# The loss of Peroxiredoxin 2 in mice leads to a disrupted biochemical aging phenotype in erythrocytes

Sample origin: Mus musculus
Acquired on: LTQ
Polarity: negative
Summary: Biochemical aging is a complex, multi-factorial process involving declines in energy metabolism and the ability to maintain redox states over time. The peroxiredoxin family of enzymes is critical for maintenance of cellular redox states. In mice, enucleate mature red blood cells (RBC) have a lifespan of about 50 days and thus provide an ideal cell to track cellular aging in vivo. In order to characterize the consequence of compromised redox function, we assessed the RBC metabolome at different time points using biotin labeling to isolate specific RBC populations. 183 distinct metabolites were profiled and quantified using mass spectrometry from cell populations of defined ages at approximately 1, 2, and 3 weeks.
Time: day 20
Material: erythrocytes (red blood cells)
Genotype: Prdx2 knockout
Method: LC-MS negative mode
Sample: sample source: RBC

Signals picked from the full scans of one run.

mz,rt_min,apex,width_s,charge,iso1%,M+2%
364.8,0.54,1.4e4,2,1,21,9
530.8,0.55,5.8e4,2,1,9,4
265.0,0.56,5.4e5,3,1,3,-
132.1,0.56,1.3e5,3,-,-,-
339.0,0.56,1.0e5,3,1,7,-
604.8,0.56,1.3e4,3,1,11,6
450.8,0.57,3.2e4,2,-,-,-
370.9,0.57,1.2e4,2,-,-,-
185.0,0.58,1.5e5,3,1,6,-
167.0,0.58,2.8e4,3,1,11,-
338.2,0.59,1.4e4,2,-,-,-
362.8,0.59,4.1e4,2,1,18,-
283.0,0.59,2.3e4,2,-,-,-
169.0,0.60,1.0e5,3,1,6,26
229.1,0.60,3.1e4,3,-,-,-
259.1,0.60,2.3e4,3,1,13,13
284.9,0.60,2.1e4,3,1,9,9
380.7,0.60,1.9e4,2,-,-,-
460.6,0.60,1.7e4,2,-,-,-
187.0,0.60,1.6e4,3,-,-,-
195.0,0.61,3.1e5,3,-,-,-
488.5,0.61,6.8e4,2,-,-,-
364.7,0.61,3.3e4,3,-,-,-
267.0,0.61,2.7e4,4,-,-,-
357.0,0.61,1.5e4,3,-,-,-
103.1,0.61,1.4e4,3,-,-,-
327.0,0.61,1.3e4,3,-,-,-
454.7,0.61,1.3e4,2,-,-,-
292.9,0.62,1.5e5,3,-,-,-
390.7,0.62,1.2e5,2,1,2,6
143.0,0.62,5.5e4,5,-,-,-
586.5,0.62,2.7e4,2,1,4,4
130.1,0.62,1.9e4,3,-,-,-
424.8,0.62,1.2e4,3,-,-,-
506.0,0.62,2.4e4,2,1,13,-
603.7,0.62,1.3e4,2,-,-,-
207.0,0.64,3.0e4,2,-,-,-
133.0,0.64,2.2e5,2,1,3,-
611.1,0.64,7.5e4,3,1,29,-
302.8,0.64,3.4e4,3,1,26,-
708.8,0.64,2.5e4,3,1,41,-
462.5,0.65,6.0e4,2,1,41,-
197.9,0.65,3.9e4,2,-,-,-
517.4,0.65,2.6e4,1,-,-,-
513.6,0.65,2.1e4,7,-,-,-
301.5,0.65,1.7e4,3,-,-,-
182.0,0.65,1.5e4,2,-,-,-
407.1,0.65,1.2e4,2,-,-,-
195.8,0.66,9.5e4,2,1,19,-
193.8,0.66,7.9e4,2,-,-,-
515.2,0.66,3.8e4,2,-,-,-
565.1,0.66,3.1e4,3,-,-,-
460.5,0.66,3.0e4,2,-,-,-
461.7,0.66,3.0e4,3,-,-,-
141.0,0.66,2.9e4,2,-,-,-
459.5,0.66,2.5e4,3,-,-,-
329.1,0.66,1.8e4,2,-,-,-
99.2,0.66,1.9e5,3,-,-,-
201.0,0.66,2.8e4,3,-,-,-
199.0,0.66,2.0e4,2,-,-,-
119.0,0.67,1.5e5,1,-,-,-
109.0,0.67,3.3e4,2,-,-,-
159.0,0.67,3.1e4,4,-,-,-
193.0,0.67,2.6e4,2,-,-,-
396.6,0.67,2.2e4,3,-,-,-
216.9,0.67,2.1e4,2,-,-,-
111.0,0.67,1.8e4,1,-,-,-
305.2,0.68,1.2e5,2,1,30,-
135.0,0.68,1.0e5,3,-,-,-
125.1,0.68,8.3e4,2,-,-,-
218.9,0.68,5.7e4,2,-,-,-
472.5,0.68,5.2e4,3,1,21,-
250.8,0.68,4.6e4,2,-,-,-
202.9,0.68,4.4e4,2,-,-,-
334.6,0.68,3.7e4,2,-,-,-
137.1,0.68,3.5e4,2,-,-,-
456.6,0.68,3.4e4,6,1,47,-
634.3,0.68,2.9e4,2,-,-,-
418.4,0.68,2.9e4,2,-,-,-
252.5,0.68,2.7e4,1,-,-,-
234.9,0.68,2.6e4,2,-,-,-
400.8,0.68,2.6e4,2,-,-,-
633.3,0.68,2.5e4,2,-,-,-
645.6,0.68,2.4e4,2,1,55,-
449.7,0.68,2.4e4,2,-,-,-
642.2,0.68,2.4e4,5,-,-,-
444.7,0.68,2.4e4,2,-,-,-
492.7,0.68,2.4e4,4,-,-,-
442.5,0.68,2.4e4,1,-,-,-
552.6,0.68,2.3e4,2,-,-,-
221.0,0.68,2.2e4,2,-,-,-
464.6,0.68,2.2e4,5,-,-,-
368.8,0.68,2.2e4,6,-,-,-
511.7,0.68,2.2e4,3,-,-,-
426.6,0.68,2.0e4,3,-,-,-
490.5,0.68,1.9e4,3,-,-,-
514.5,0.68,1.9e4,3,-,-,-
525.6,0.68,1.9e4,2,-,-,-
650.7,0.68,1.9e4,3,-,-,-
480.6,0.68,1.9e4,4,-,-,-
524.4,0.68,1.9e4,3,-,-,-
240.9,0.68,1.8e4,2,-,-,-
445.7,0.68,1.8e4,4,-,-,-
433.7,0.68,1.8e4,4,-,-,-
584.4,0.68,1.8e4,2,-,-,-
430.6,0.68,1.7e4,4,-,-,-
446.6,0.68,1.7e4,2,-,-,-
474.5,0.68,1.7e4,2,-,-,-
530.5,0.68,1.7e4,2,-,-,-
621.9,0.68,1.6e4,3,-,-,-
397.8,0.68,1.6e4,5,-,-,-
320.8,0.68,1.6e4,3,-,-,-
205.0,0.68,1.5e4,2,-,-,-
483.7,0.68,1.5e4,5,-,-,-
573.7,0.68,1.5e4,3,-,-,-
567.5,0.68,1.5e4,4,-,-,-
558.5,0.68,1.5e4,3,-,-,-
438.8,0.68,1.4e4,3,-,-,-
436.6,0.68,1.4e4,3,-,-,-
108.1,0.68,1.4e4,17,-,-,-
282.1,0.68,1.4e4,2,-,-,-
639.8,0.68,1.3e4,4,-,-,-
630.5,0.68,1.3e4,4,-,-,-
602.6,0.68,1.3e4,4,-,-,-
545.4,0.68,1.3e4,2,-,-,-
236.9,0.68,1.2e4,1,-,-,-
145.0,0.69,4.9e5,4,1,5,3
244.8,0.69,2.3e5,2,1,10,11
228.8,0.69,1.7e5,2,-,-,-
328.6,0.69,1.2e5,2,-,-,-
344.6,0.69,1.2e5,2,1,13,20
260.8,0.69,1.0e5,5,1,10,18
366.6,0.69,9.1e4,2,-,-,-
350.6,0.69,7.8e4,3,1,13,-
266.8,0.69,7.5e4,2,-,-,-
466.6,0.69,7.0e4,3,1,25,-
434.5,0.69,4.5e4,2,1,22,-
450.6,0.69,4.2e4,2,1,45,-
129.1,0.69,4.0e4,4,-,-,-
388.7,0.69,3.8e4,2,1,22,-
382.6,0.69,3.7e4,2,-,-,-
550.3,0.69,3.4e4,2,-,-,-
412.6,0.69,3.3e4,3,-,-,-
488.5,0.69,3.2e4,3,-,-,-
428.7,0.69,3.1e4,1,1,32,-
282.8,0.69,3.0e4,2,-,-,-
427.8,0.69,3.0e4,1,-,-,-
465.5,0.69,3.0e4,4,-,-,-
443.9,0.69,3.0e4,3,-,-,-
448.7,0.69,2.9e4,2,-,-,-
404.7,0.69,2.7e4,2,-,-,-
360.8,0.69,2.7e4,5,1,33,-
551.4,0.69,2.7e4,2,-,-,-
482.6,0.69,2.6e4,2,-,-,-
458.6,0.69,2.5e4,2,-,-,-
650.2,0.69,2.4e4,2,1,56,-
572.7,0.69,2.4e4,4,-,-,-
420.7,0.69,2.3e4,2,-,-,-
504.5,0.69,2.2e4,3,-,-,-
613.3,0.69,2.2e4,2,-,-,-
500.5,0.69,2.2e4,3,-,-,-
384.3,0.69,2.2e4,2,-,-,-
484.4,0.69,2.1e4,3,-,-,-
487.6,0.69,2.1e4,2,-,-,-
519.7,0.69,2.1e4,2,-,-,-
127.1,0.69,2.1e4,3,-,-,-
516.7,0.69,2.1e4,3,-,-,-
517.7,0.69,2.1e4,3,-,-,-
635.3,0.69,2.0e4,4,-,-,-
586.9,0.69,2.0e4,3,-,-,-
672.6,0.69,1.8e4,3,1,69,-
272.8,0.69,1.8e4,4,-,-,-
572.1,0.69,1.8e4,3,-,-,-
693.3,0.69,1.8e4,2,-,-,-
670.9,0.69,1.7e4,4,-,-,-
481.7,0.69,1.7e4,2,-,-,-
568.4,0.69,1.7e4,2,-,-,-
288.9,0.69,1.7e4,2,-,-,-
542.1,0.69,1.7e4,3,-,-,-
330.7,0.69,1.6e4,4,-,-,-
508.5,0.69,1.6e4,3,-,-,-
522.8,0.69,1.6e4,4,-,-,-
256.7,0.69,1.6e4,3,-,-,-
580.3,0.69,1.6e4,3,-,-,-
596.4,0.69,1.6e4,2,-,-,-
392.8,0.69,1.6e4,2,-,-,-
617.1,0.69,1.5e4,5,-,-,-
502.4,0.69,1.5e4,3,-,-,-
416.5,0.69,1.5e4,2,-,-,-
597.4,0.69,1.5e4,2,-,-,-
478.4,0.69,1.4e4,2,-,-,-
601.7,0.69,1.4e4,2,-,-,-
362.6,0.69,1.4e4,2,-,-,-
520.7,0.69,1.4e4,2,-,-,-
709.3,0.69,1.4e4,5,-,-,-
560.4,0.69,1.4e4,4,-,-,-
359.9,0.69,1.4e4,4,-,-,-
497.7,0.69,1.3e4,3,-,-,-
622.3,0.69,1.3e4,5,-,-,-
570.4,0.69,1.3e4,3,-,-,-
